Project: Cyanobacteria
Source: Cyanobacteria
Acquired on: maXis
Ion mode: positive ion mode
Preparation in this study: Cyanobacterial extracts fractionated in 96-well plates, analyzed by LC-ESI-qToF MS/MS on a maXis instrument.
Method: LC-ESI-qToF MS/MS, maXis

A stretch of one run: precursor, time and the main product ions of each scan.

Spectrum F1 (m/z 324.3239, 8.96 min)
- big peaks, over 25%: 265.252, 324.324
- mid-size peaks, 5 to 25%: 135.116, 139.113, 157.120, 181.154, 247.239, 266.263, 283.263, 322.208

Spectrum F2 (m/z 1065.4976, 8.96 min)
- big peaks, over 25%: 535.269, 536.272
- mid-size peaks, 5 to 25%: 533.254, 534.256
- small peaks, up to 5%: 537.274

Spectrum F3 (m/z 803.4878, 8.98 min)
- big peaks, over 25%: 633.325, 634.331, 715.402, 801.475, 803.488
- mid-size peaks, 5 to 25%: 301.090, 373.108, 491.261, 563.281, 673.355

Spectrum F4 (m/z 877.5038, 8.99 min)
- big peaks, over 25%: 831.462, 832.469, 877.503
- mid-size peaks, 5 to 25%: 399.180, 437.272, 489.252, 529.249, 595.204, 750.415, 789.451

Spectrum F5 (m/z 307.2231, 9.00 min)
- big peaks, over 25%: 305.247, 307.224
- mid-size peaks, 5 to 25%: 95.083, 131.098, 149.132, 175.149, 177.169, 241.191, 259.205, 305.134

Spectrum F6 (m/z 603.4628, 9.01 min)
- big peaks, over 25%: 533.257, 534.257, 535.271
- mid-size peaks, 5 to 25%: 321.211, 339.221, 447.213, 460.224, 461.232, 489.268, 536.273

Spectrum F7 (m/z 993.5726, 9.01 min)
- big peaks, over 25%: 947.529, 993.578
- mid-size peaks, 5 to 25%: 235.097, 281.199, 660.385, 731.382, 825.456, 865.489, 948.543, 975.567

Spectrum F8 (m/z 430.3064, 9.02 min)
- big peaks, over 25%: 430.307
- mid-size peaks, 5 to 25%: 112.997, 157.115, 158.964, 328.226, 340.990, 381.310, 383.817, 384.379, 427.357

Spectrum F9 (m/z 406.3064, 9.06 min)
- big peaks, over 25%: 406.307
- mid-size peaks, 5 to 25%: 183.123, 198.090, 199.077, 226.958, 260.169, 321.150, 339.218, 340.216, 404.405

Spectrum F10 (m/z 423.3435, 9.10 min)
- big peaks, over 25%: 423.344
- mid-size peaks, 5 to 25%: 120.093, 125.097, 133.109, 213.160, 288.921, 311.272, 345.193, 375.344, 376.799

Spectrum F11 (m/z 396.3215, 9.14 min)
- big peaks, over 25%: 396.322
- mid-size peaks, 5 to 25%: 129.073, 163.164, 201.163, 236.887, 251.166, 270.200, 315.182, 327.226, 394.306

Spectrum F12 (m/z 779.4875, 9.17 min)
- big peaks, over 25%: 373.111, 470.281, 779.493
- mid-size peaks, 5 to 25%: 226.946, 301.089, 315.106, 469.271, 555.306, 611.373, 644.375

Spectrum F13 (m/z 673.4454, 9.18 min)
- big peaks, over 25%: 673.447
- mid-size peaks, 5 to 25%: 149.133, 225.088, 258.086, 289.145, 301.231, 584.347, 600.362, 669.501, 671.401

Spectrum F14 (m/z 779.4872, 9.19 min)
- big peaks, over 25%: 779.492
- mid-size peaks, 5 to 25%: 301.086, 357.148, 385.181, 541.297, 612.374, 641.390, 652.408, 653.420, 761.469

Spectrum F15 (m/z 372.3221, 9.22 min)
- big peaks, over 25%: 372.323
- mid-size peaks, 5 to 25%: 221.114, 236.153, 276.158, 303.221, 307.227, 329.291, 338.079, 367.375, 370.291

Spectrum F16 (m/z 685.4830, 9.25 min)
- big peaks, over 25%: 685.483
- mid-size peaks, 5 to 25%: 151.110, 262.928, 285.241, 335.133, 446.349, 453.242, 520.405, 625.257, 683.265

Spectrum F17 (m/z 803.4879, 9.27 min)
- big peaks, over 25%: 301.086, 373.109, 633.322, 634.324, 715.401, 716.414, 717.412, 801.475, 803.491
- mid-size peaks, 5 to 25%: 552.289

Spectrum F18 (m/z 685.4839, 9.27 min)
- big peaks, over 25%: 685.487
- mid-size peaks, 5 to 25%: 105.073, 115.095, 162.114, 226.951, 277.145, 423.347, 474.366, 540.743, 683.435

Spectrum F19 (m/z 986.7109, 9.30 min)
- big peaks, over 25%: 262.252, 806.650
- mid-size peaks, 5 to 25%: 235.121, 263.256, 456.302, 807.659, 824.669, 825.657, 982.557, 983.645

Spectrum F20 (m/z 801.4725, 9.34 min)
- big peaks, over 25%: 801.476
- mid-size peaks, 5 to 25%: 315.104, 316.108, 413.261, 519.288, 592.322, 633.324
- small peaks, up to 5%: 621.336, 673.355, 715.411

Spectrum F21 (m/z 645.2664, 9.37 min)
- big peaks, over 25%: 645.267
- mid-size peaks, 5 to 25%: 122.075, 527.240, 537.217, 538.237, 585.247, 586.248, 587.260, 627.257, 643.465

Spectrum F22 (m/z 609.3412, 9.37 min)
- big peaks, over 25%: 581.309, 609.344
- mid-size peaks, 5 to 25%: 421.235, 479.246, 494.264, 507.277, 522.300, 534.249, 582.318, 607.299

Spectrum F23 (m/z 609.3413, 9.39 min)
- big peaks, over 25%: 421.241, 609.342
- mid-size peaks, 5 to 25%: 422.243, 476.252, 493.262, 522.304, 533.252, 554.321, 581.312, 607.303

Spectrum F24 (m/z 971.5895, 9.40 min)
- big peaks, over 25%: 884.508, 971.595
- mid-size peaks, 5 to 25%: 226.955, 363.095, 430.921, 463.136, 709.443, 731.385, 788.437, 883.503

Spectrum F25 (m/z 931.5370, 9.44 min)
- big peaks, over 25%: 931.541
- mid-size peaks, 5 to 25%: 653.307, 681.346
- small peaks, up to 5%: 226.948, 313.273, 467.372, 507.396, 589.496, 654.308, 669.446

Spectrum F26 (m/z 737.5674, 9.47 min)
- big peaks, over 25%: 737.564
- mid-size peaks, 5 to 25%: 144.100, 236.156, 469.369, 475.380, 498.377, 499.374, 734.616, 735.466, 735.632

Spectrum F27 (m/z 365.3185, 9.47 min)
- big peaks, over 25%: 157.102, 365.316
- mid-size peaks, 5 to 25%: 105.071, 142.079, 143.085, 158.097, 164.050, 184.891, 205.055, 227.952

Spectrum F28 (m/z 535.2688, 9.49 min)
- big peaks, over 25%: 535.267
- mid-size peaks, 5 to 25%: 226.083, 411.835, 421.231, 435.255, 447.216, 460.231, 504.841, 508.274, 533.259

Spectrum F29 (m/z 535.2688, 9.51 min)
- big peaks, over 25%: 535.270
- mid-size peaks, 5 to 25%: 419.217, 435.258, 447.214, 507.231, 507.276, 533.255, 533.327
- small peaks, up to 5%: 213.140, 436.254

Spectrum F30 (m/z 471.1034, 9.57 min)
- big peaks, over 25%: 116.051, 172.113, 471.103
- mid-size peaks, 5 to 25%: 173.115, 272.314, 284.022, 286.034, 425.839, 468.461, 468.531

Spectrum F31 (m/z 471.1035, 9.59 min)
- big peaks, over 25%: 172.114, 471.105
- mid-size peaks, 5 to 25%: 116.054, 173.120, 174.108, 350.091, 468.412
- small peaks, up to 5%: 286.030, 467.410, 469.357

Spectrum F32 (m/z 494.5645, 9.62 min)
- big peaks, over 25%: 494.565
- mid-size peaks, 5 to 25%: 159.104, 226.963, 274.810, 284.941, 362.928, 364.055, 382.301, 469.336, 486.281

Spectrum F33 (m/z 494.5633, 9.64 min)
- big peaks, over 25%: 494.563
- mid-size peaks, 5 to 25%: 226.949, 270.321, 287.950, 288.925, 289.919, 396.206, 427.171, 430.910, 458.299

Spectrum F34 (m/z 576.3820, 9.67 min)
- big peaks, over 25%: 576.382
- mid-size peaks, 5 to 25%: 209.137, 219.139, 242.930, 314.857, 518.300, 522.259, 558.331, 573.387, 573.447

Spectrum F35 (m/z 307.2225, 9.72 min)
- big peaks, over 25%: 307.221
- mid-size peaks, 5 to 25%: 135.119, 139.116, 145.099, 159.082, 169.126, 177.129, 201.161, 208.088, 305.158

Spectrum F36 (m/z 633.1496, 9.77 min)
- big peaks, over 25%: 362.922, 430.909, 503.239, 559.273, 619.288, 633.153
- mid-size peaks, 5 to 25%: 226.949, 485.224, 551.336, 587.264

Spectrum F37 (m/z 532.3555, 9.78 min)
- big peaks, over 25%: 532.358
- mid-size peaks, 5 to 25%: 226.950, 404.233, 465.222, 529.373, 530.323, 530.448, 530.523
- small peaks, up to 5%: 521.346, 529.881

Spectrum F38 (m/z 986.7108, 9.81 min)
- big peaks, over 25%: 262.254, 263.257, 806.649, 807.660, 824.666, 825.660, 968.702
- mid-size peaks, 5 to 25%: 368.384, 630.620, 808.661

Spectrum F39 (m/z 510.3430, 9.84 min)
- big peaks, over 25%: 508.578, 510.345
- mid-size peaks, 5 to 25%: 164.081, 194.921, 211.030, 219.177, 333.200, 397.238, 461.309, 491.548

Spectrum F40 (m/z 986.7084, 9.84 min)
- big peaks, over 25%: 262.253, 806.650
- mid-size peaks, 5 to 25%: 329.251, 345.012, 465.223, 612.603, 613.605, 807.648, 824.669, 969.704

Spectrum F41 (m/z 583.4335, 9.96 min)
- big peaks, over 25%: 335.258, 583.433
- mid-size peaks, 5 to 25%: 119.084, 231.173, 305.212, 306.210, 336.257, 337.271, 491.384, 492.387

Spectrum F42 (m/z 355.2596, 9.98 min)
- big peaks, over 25%: 355.261
- mid-size peaks, 5 to 25%: 313.295, 353.228
- small peaks, up to 5%: 127.167, 171.029, 185.173, 236.906, 312.295, 331.291, 353.357

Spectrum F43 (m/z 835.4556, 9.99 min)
- big peaks, over 25%: 767.470, 768.473
- mid-size peaks, 5 to 25%: 197.024, 226.955, 489.244, 490.254, 519.289, 702.856, 769.476, 835.445

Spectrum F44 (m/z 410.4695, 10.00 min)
- big peaks, over 25%: 410.471
- mid-size peaks, 5 to 25%: 158.994, 186.228, 277.214, 333.276, 343.225, 371.165, 391.339, 404.245, 408.315

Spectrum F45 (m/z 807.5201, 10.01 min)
- big peaks, over 25%: 807.521
- mid-size peaks, 5 to 25%: 195.059, 301.092, 395.267, 497.307, 498.310, 569.326, 625.383, 672.400, 805.508

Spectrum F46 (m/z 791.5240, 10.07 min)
- big peaks, over 25%: 791.525
- mid-size peaks, 5 to 25%: 313.280, 320.858, 497.309, 498.315, 592.813, 601.875, 772.589, 789.447, 789.509

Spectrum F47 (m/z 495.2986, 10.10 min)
- big peaks, over 25%: 495.301
- small peaks, up to 5%: 226.953, 362.930

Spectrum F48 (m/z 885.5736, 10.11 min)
- big peaks, over 25%: 413.265, 495.300, 496.306
- mid-size peaks, 5 to 25%: 198.974, 410.469, 414.265, 494.565, 497.310
- small peaks, up to 5%: 226.952, 415.269

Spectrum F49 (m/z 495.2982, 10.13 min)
- big peaks, over 25%: 495.299
- mid-size peaks, 5 to 25%: 226.950
- small peaks, up to 5%: 312.330, 362.919, 400.787, 413.262, 430.914, 453.371, 493.301, 493.406

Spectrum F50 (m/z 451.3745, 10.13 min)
- big peaks, over 25%: 413.264, 451.375
- mid-size peaks, 5 to 25%: 321.093, 449.289
- small peaks, up to 5%: 121.965, 226.949, 381.288, 414.264, 445.429

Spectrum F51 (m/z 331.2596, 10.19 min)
- big peaks, over 25%: 331.261
- small peaks, up to 5%: 137.134, 159.117, 202.128, 235.137, 259.149, 267.876, 287.238, 329.114, 329.243

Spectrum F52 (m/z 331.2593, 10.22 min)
- big peaks, over 25%: 331.260
- mid-size peaks, 5 to 25%: 107.088, 184.888, 251.157, 329.244, 329.396

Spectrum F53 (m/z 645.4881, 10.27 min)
- big peaks, over 25%: 645.486
- mid-size peaks, 5 to 25%: 226.949, 247.129, 316.186, 333.283, 362.924, 370.854, 444.858, 479.188, 640.271

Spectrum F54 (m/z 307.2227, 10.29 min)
- big peaks, over 25%: 305.169, 307.224
- mid-size peaks, 5 to 25%: 109.103, 129.094, 218.868, 261.218, 263.231, 286.015, 305.242
- small peaks, up to 5%: 289.286

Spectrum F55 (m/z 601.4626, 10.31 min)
- big peaks, over 25%: 601.462
- mid-size peaks, 5 to 25%: 226.952, 362.926, 368.226, 430.918, 468.803, 598.388, 598.906, 599.405, 599.864

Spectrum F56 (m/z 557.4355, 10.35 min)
- big peaks, over 25%: 557.439
- mid-size peaks, 5 to 25%: 95.099, 288.133, 288.924, 527.372, 528.964, 554.375, 555.298, 555.439, 555.866

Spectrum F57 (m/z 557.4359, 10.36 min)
- big peaks, over 25%: 557.439
- mid-size peaks, 5 to 25%: 158.969, 200.862, 279.196, 419.918, 442.323, 539.022, 553.892, 555.364, 555.470

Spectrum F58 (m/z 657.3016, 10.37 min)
- big peaks, over 25%: 657.302
- mid-size peaks, 5 to 25%: 288.268, 294.946, 296.293, 300.293, 309.149, 388.841, 452.316, 613.120, 653.424

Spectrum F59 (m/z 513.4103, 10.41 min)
- big peaks, over 25%: 513.412
- mid-size peaks, 5 to 25%: 220.936, 226.950, 362.951, 372.154, 463.426, 493.537, 510.343, 511.335, 511.815

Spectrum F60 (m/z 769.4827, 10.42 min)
- big peaks, over 25%: 226.950, 769.482
- mid-size peaks, 5 to 25%: 195.003, 362.923, 489.244, 498.894, 521.306, 566.889, 605.156, 767.466

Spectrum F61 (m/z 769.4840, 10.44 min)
- big peaks, over 25%: 226.950, 769.483
- mid-size peaks, 5 to 25%: 362.929, 430.914, 489.243, 498.906, 521.310, 522.336, 566.881, 750.615

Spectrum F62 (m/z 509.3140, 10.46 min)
- big peaks, over 25%: 509.313
- mid-size peaks, 5 to 25%: 254.273, 312.255, 440.777, 474.298, 477.350, 507.401, 507.463
- small peaks, up to 5%: 242.284, 449.820

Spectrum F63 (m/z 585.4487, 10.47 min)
- big peaks, over 25%: 585.447
- mid-size peaks, 5 to 25%: 135.116, 145.099, 147.118, 169.104, 307.224, 335.256, 336.264, 567.434, 583.408

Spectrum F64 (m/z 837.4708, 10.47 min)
- big peaks, over 25%: 769.482, 770.483
- mid-size peaks, 5 to 25%: 226.953, 491.258, 492.262, 519.293, 771.487
- small peaks, up to 5%: 520.291, 559.282, 791.466

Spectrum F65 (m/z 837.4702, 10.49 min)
- big peaks, over 25%: 769.481, 770.483
- mid-size peaks, 5 to 25%: 226.949, 491.259, 492.261, 519.287, 771.488
- small peaks, up to 5%: 702.869, 772.490, 791.461

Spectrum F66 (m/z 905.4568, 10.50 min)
- big peaks, over 25%: 226.950, 769.484, 770.485
- mid-size peaks, 5 to 25%: 362.938, 491.256, 519.293, 522.588, 522.645, 771.488
- small peaks, up to 5%: 270.988

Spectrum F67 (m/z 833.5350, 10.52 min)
- big peaks, over 25%: 769.484, 770.490
- mid-size peaks, 5 to 25%: 226.949, 277.180, 430.915, 491.255, 519.289, 559.285, 566.879, 830.588

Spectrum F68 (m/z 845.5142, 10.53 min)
- big peaks, over 25%: 543.293, 845.514
- mid-size peaks, 5 to 25%: 158.967, 185.048, 226.950, 294.943, 544.293, 730.799, 840.581, 842.613

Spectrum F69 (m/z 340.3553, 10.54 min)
- big peaks, over 25%: 340.356
- mid-size peaks, 5 to 25%: 135.051, 202.054, 298.302, 300.102, 338.336
- small peaks, up to 5%: 302.085, 321.318

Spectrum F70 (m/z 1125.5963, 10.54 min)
- big peaks, over 25%: 562.289, 563.302, 564.303
- mid-size peaks, 5 to 25%: 172.110, 226.945, 242.925, 563.422, 565.307, 566.907, 1081.245

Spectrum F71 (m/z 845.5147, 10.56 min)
- big peaks, over 25%: 845.518
- mid-size peaks, 5 to 25%: 226.951, 543.290, 544.296
- small peaks, up to 5%: 300.306, 394.255, 498.902, 521.033, 521.305, 595.326

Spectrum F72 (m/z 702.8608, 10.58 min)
- big peaks, over 25%: 226.952, 430.915
- mid-size peaks, 5 to 25%: 158.965, 171.118, 294.937, 360.321, 362.930, 498.901, 566.895, 573.509

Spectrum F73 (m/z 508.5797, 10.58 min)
- big peaks, over 25%: 508.586
- mid-size peaks, 5 to 25%: 172.111, 185.008, 195.185, 216.919, 228.232, 303.905, 418.370, 506.376, 506.817

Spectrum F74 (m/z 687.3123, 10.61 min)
- big peaks, over 25%: 685.434, 687.316
- mid-size peaks, 5 to 25%: 158.966, 226.951, 236.150, 527.201, 543.226, 642.273, 643.288, 684.578

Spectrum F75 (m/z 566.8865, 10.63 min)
- big peaks, over 25%: 226.951, 294.943, 362.924, 430.913, 563.298, 564.301
- mid-size peaks, 5 to 25%: 158.962, 363.929, 431.914, 565.308

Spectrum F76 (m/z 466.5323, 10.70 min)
- big peaks, over 25%: 466.533
- mid-size peaks, 5 to 25%: 226.950
- small peaks, up to 5%: 158.966, 177.110, 291.144, 324.150, 362.919, 389.912, 430.906, 463.368

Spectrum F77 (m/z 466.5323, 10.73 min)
- big peaks, over 25%: 466.535
- mid-size peaks, 5 to 25%: 158.961, 159.124, 185.902, 226.147, 226.955, 255.109, 328.187, 352.815, 464.374

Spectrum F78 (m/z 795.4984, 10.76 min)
- big peaks, over 25%: 491.262, 795.501
- mid-size peaks, 5 to 25%: 131.084, 184.883, 226.949, 307.226, 402.271, 465.245, 545.308, 793.528

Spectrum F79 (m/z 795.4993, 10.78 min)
- big peaks, over 25%: 320.861, 491.260, 795.501
- mid-size peaks, 5 to 25%: 200.952, 226.950, 545.309, 547.314, 660.063, 660.801, 793.561

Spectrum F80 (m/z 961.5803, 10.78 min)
- big peaks, over 25%: 961.583
- mid-size peaks, 5 to 25%: 226.949, 347.099, 441.288, 659.358, 660.363, 705.343, 919.455, 957.613, 959.723

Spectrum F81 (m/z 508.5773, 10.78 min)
- big peaks, over 25%: 508.577
- mid-size peaks, 5 to 25%: 128.953, 256.259, 270.331, 284.286, 439.154, 441.298, 442.300, 506.429, 506.522

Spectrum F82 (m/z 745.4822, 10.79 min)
- big peaks, over 25%: 745.483
- mid-size peaks, 5 to 25%: 162.113, 185.041, 336.323, 472.891, 491.254, 492.264, 495.284, 709.373, 710.373

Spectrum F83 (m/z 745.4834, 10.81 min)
- big peaks, over 25%: 491.258, 745.484
- mid-size peaks, 5 to 25%: 159.111, 191.187, 495.289, 661.429, 709.375, 741.597, 742.600, 743.535

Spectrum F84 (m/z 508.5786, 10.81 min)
- big peaks, over 25%: 508.581
- mid-size peaks, 5 to 25%: 158.968, 226.946, 235.135, 242.926, 396.352, 441.296, 443.314, 471.097, 482.946

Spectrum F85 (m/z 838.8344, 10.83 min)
- big peaks, over 25%: 226.951, 702.868
- mid-size peaks, 5 to 25%: 158.961, 430.907, 498.905, 566.894, 769.479, 834.539, 835.540, 836.561

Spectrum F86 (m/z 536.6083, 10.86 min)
- big peaks, over 25%: 536.608
- mid-size peaks, 5 to 25%: 352.790, 441.293, 471.798, 533.262, 533.336, 533.478, 534.359, 534.457, 534.597

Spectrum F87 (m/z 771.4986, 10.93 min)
- big peaks, over 25%: 226.951, 771.503
- mid-size peaks, 5 to 25%: 158.962, 362.930, 430.913, 491.260, 492.266, 521.304, 634.875, 769.486

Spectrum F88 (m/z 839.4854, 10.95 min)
- big peaks, over 25%: 226.952, 771.500, 772.506
- mid-size peaks, 5 to 25%: 158.964, 362.929, 430.909, 498.892, 521.307, 702.866, 837.565

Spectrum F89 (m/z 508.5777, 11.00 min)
- big peaks, over 25%: 508.577
- mid-size peaks, 5 to 25%: 142.939, 226.944, 256.258, 256.298, 441.290, 453.767, 471.092, 474.307, 480.517

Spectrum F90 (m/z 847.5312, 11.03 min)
- big peaks, over 25%: 545.306, 847.530
- mid-size peaks, 5 to 25%: 207.064, 226.949, 242.955, 287.261, 362.930, 543.293, 546.317, 678.594

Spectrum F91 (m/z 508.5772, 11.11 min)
- big peaks, over 25%: 508.577
- mid-size peaks, 5 to 25%: 133.099, 162.935, 174.947, 185.891, 256.296, 460.350, 463.653, 466.447, 471.107

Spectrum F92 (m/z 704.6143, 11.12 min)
- big peaks, over 25%: 226.951, 362.926, 430.913, 498.900, 704.614
- mid-size peaks, 5 to 25%: 158.962, 294.937, 431.916, 566.882, 566.930

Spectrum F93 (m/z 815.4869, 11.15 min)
- big peaks, over 25%: 678.597, 747.498, 748.502
- mid-size peaks, 5 to 25%: 469.277, 470.277, 519.283, 679.606, 680.603, 749.498, 769.486

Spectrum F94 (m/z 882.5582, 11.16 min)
- big peaks, over 25%: 158.962, 226.950, 747.496, 748.503
- mid-size peaks, 5 to 25%: 211.203, 469.260, 470.282, 474.365, 679.588, 749.499

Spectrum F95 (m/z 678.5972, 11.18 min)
- big peaks, over 25%: 678.598
- mid-size peaks, 5 to 25%: 106.952, 146.115, 663.446
- small peaks, up to 5%: 147.120, 252.275, 447.911, 610.372, 637.405, 676.784

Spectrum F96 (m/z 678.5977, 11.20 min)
- big peaks, over 25%: 146.118, 678.598
- mid-size peaks, 5 to 25%: 147.121, 496.265, 569.461, 675.582
- small peaks, up to 5%: 200.067, 635.411, 663.438, 675.467

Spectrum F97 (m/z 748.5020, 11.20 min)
- big peaks, over 25%: 678.596, 679.607, 709.377, 748.501
- mid-size peaks, 5 to 25%: 469.274, 470.280, 680.601, 700.571, 710.369, 711.384

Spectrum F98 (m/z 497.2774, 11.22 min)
- big peaks, over 25%: 226.951, 494.567, 495.572
- mid-size peaks, 5 to 25%: 362.924, 497.280
- small peaks, up to 5%: 90.989, 270.322, 294.940, 430.915, 494.282

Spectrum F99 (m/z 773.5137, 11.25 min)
- big peaks, over 25%: 773.518
- mid-size peaks, 5 to 25%: 158.965, 226.950, 362.927, 430.917, 493.274, 498.906, 566.890, 704.621, 771.505

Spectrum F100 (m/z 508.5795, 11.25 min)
- big peaks, over 25%: 508.581
- mid-size peaks, 5 to 25%: 226.950, 239.244, 252.092, 254.293, 477.357, 505.425, 506.414, 506.525, 506.558

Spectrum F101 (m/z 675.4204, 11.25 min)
- big peaks, over 25%: 675.423
- mid-size peaks, 5 to 25%: 146.121, 164.923, 200.947, 536.092, 605.419, 641.952, 672.436, 672.502, 673.570

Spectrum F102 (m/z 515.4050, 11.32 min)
- big peaks, over 25%: 193.120, 237.110, 515.407
- mid-size peaks, 5 to 25%: 194.125, 238.113, 242.958, 304.147, 362.919, 379.924, 513.362

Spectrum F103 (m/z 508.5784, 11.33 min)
- big peaks, over 25%: 508.579
- mid-size peaks, 5 to 25%: 172.116, 254.280, 256.264, 256.300, 269.962, 284.301, 441.996, 444.003, 470.813

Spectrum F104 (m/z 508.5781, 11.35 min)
- big peaks, over 25%: 508.576
- mid-size peaks, 5 to 25%: 197.096, 230.086, 235.129, 256.295, 263.244, 270.309, 279.188, 371.202, 466.808

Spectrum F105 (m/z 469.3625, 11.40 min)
- big peaks, over 25%: 466.532, 469.363
- mid-size peaks, 5 to 25%: 172.112, 467.373, 467.541
- small peaks, up to 5%: 128.143, 226.952, 268.952, 467.445, 467.807

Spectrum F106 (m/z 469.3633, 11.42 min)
- big peaks, over 25%: 469.361
- mid-size peaks, 5 to 25%: 116.051, 296.349, 305.167, 429.283, 466.534, 467.294, 467.530, 467.776, 467.806

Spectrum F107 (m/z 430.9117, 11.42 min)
- big peaks, over 25%: 165.089, 226.952, 429.369
- mid-size peaks, 5 to 25%: 158.961, 177.091, 187.111, 191.106, 205.123, 399.071, 428.308

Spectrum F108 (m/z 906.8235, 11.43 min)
- big peaks, over 25%: 226.952, 362.925
- mid-size peaks, 5 to 25%: 294.940, 430.906, 443.349, 566.891, 630.468, 634.871, 702.602, 702.857

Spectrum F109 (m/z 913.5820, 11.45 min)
- big peaks, over 25%: 226.951, 660.362, 913.588
- mid-size peaks, 5 to 25%: 164.931, 336.920, 469.370, 470.365, 522.587, 658.348, 911.575

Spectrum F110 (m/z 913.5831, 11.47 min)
- big peaks, over 25%: 913.585
- mid-size peaks, 5 to 25%: 185.149, 201.040, 579.366, 591.260, 653.501, 657.346, 660.356, 661.473, 774.524

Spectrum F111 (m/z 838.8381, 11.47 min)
- big peaks, over 25%: 226.951, 773.519
- mid-size peaks, 5 to 25%: 158.964, 294.942, 362.925, 430.910, 545.335, 566.890, 634.882, 731.781

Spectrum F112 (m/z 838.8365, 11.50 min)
- big peaks, over 25%: 226.986
- mid-size peaks, 5 to 25%: 158.989, 227.987, 362.984, 430.980, 498.975, 566.982, 634.976, 702.971, 773.636

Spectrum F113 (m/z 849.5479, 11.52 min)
- big peaks, over 25%: 226.987, 430.989, 545.397, 546.405, 547.411, 550.589, 566.986, 571.583, 781.701, 847.784

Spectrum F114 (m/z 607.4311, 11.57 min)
- big peaks, over 25%: 607.435
- mid-size peaks, 5 to 25%: 190.102, 200.952, 267.102, 299.059, 326.024, 355.074, 577.135, 604.412, 605.445

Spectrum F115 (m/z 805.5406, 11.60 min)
- big peaks, over 25%: 497.309, 805.547
- mid-size peaks, 5 to 25%: 146.122, 226.954, 362.927, 430.918, 498.908, 507.168, 703.869, 802.700

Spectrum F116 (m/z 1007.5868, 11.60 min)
- big peaks, over 25%: 939.607, 940.606
- mid-size peaks, 5 to 25%: 226.951, 362.923, 430.915, 770.848, 805.542, 941.317, 941.615, 942.614

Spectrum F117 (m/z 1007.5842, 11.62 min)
- big peaks, over 25%: 939.606, 940.600, 941.608
- mid-size peaks, 5 to 25%: 158.963, 226.950, 659.362, 847.660, 962.573, 1005.233, 1005.744

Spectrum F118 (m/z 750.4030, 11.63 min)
- big peaks, over 25%: 709.380, 710.383, 711.385
- mid-size peaks, 5 to 25%: 226.949, 712.380, 713.398, 746.870, 747.846, 748.521, 748.599
